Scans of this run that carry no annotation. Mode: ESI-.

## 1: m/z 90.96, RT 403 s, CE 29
58.90 (1), 89.00 (1), 90.66 (100)

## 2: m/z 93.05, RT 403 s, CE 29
91.92 (6), 92.78 (100)

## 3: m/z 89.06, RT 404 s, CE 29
87.87 (8), 88.79 (100)

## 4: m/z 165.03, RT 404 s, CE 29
59.78 (4), 60.86 (11), 73.84 (22), 74.81 (20), 76.90 (3), 82.87 (4), 83.86 (5), 84.85 (11), 86.95 (4), 88.70 (5), 92.83 (29), 99.98 (8), 101.15 (36), 101.86 (62), 102.81 (22), 104.13 (7), 105.78 (6), 117.16 (7), 118.15 (10), 118.87 (15), 119.75 (10), 120.86 (65), 131.39 (4), 132.10 (15), 133.03 (39), 133.99 (22), 135.06 (19), 135.86 (33), 136.80 (91), 137.86 (9), 146.18 (9), 146.97 (23), 148.85 (100), 149.73 (12), 151.01 (5), 165.01 (41)

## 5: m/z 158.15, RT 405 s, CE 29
111.98 (1), 112.92 (2), 128.96 (1), 138.87 (2), 157.97 (100)

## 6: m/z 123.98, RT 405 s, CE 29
59.64 (1), 61.67 (100), 79.23 (33), 79.87 (48), 91.81 (3), 92.84 (3), 94.85 (1), 103.82 (8), 104.85 (15), 105.91 (3), 107.81 (2), 123.82 (46)

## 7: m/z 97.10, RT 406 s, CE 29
52.64 (4), 96.73 (100)

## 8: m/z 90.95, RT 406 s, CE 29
70.92 (1), 88.89 (1), 90.77 (100)

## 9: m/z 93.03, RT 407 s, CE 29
60.79 (2), 73.91 (1), 92.78 (100)

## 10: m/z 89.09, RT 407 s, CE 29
58.93 (1), 88.81 (100)

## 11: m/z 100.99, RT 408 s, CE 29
72.72 (1), 81.76 (2), 100.80 (100)

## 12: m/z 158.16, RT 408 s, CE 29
96.87 (1), 111.81 (1), 112.91 (2), 114.88 (1), 128.87 (1), 158.04 (100)

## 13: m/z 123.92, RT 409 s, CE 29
61.65 (100), 64.34 (1), 78.12 (3), 79.68 (66), 91.90 (1), 92.76 (2), 94.78 (2), 96.82 (1), 103.96 (3), 104.82 (18), 105.77 (4), 106.95 (2), 123.96 (48)

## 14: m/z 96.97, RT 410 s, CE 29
52.63 (5), 96.72 (100)

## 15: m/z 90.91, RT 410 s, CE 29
58.95 (1), 59.90 (1), 90.80 (100)

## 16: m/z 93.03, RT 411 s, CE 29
72.89 (1), 92.71 (100)

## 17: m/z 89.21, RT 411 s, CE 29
88.00 (4), 88.76 (100)

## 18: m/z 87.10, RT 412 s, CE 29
85.91 (6), 86.75 (100)

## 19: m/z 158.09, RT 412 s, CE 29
96.85 (1), 100.92 (1), 111.91 (2), 112.92 (3), 128.98 (1), 138.98 (1), 140.92 (1), 157.95 (100)

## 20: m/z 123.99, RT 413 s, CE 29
59.73 (3), 61.76 (100), 77.58 (2), 79.60 (62), 90.72 (1), 91.85 (4), 92.92 (2), 103.94 (7), 104.84 (12), 105.85 (2), 123.83 (47)

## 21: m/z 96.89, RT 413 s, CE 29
52.70 (3), 96.74 (100)

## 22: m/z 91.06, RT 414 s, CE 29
70.93 (1), 73.00 (1), 90.67 (100)

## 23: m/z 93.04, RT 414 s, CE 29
60.87 (1), 61.97 (1), 92.72 (100)

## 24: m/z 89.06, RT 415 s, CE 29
87.85 (6), 88.76 (100)

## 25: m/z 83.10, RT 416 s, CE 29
82.74 (100)

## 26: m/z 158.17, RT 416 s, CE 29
112.77 (3), 113.95 (1), 138.89 (1), 158.00 (100)

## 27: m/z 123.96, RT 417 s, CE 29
58.75 (1), 59.84 (3), 61.72 (100), 79.64 (77), 91.80 (2), 92.85 (1), 103.76 (5), 104.82 (15), 105.85 (3), 123.77 (38)

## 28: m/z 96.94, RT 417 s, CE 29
52.80 (4), 96.68 (100)

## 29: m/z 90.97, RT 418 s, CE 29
58.93 (1), 72.98 (1), 88.94 (1), 90.74 (100)

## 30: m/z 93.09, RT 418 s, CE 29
60.93 (1), 73.89 (1), 92.93 (100)

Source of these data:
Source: Nicotiana tabacum
Sample: material: leaf; method: LC-MS negative ion mode, Thermo LTQ; strain: White Burley
Study: M-CMV infected Nicotiana tabacum
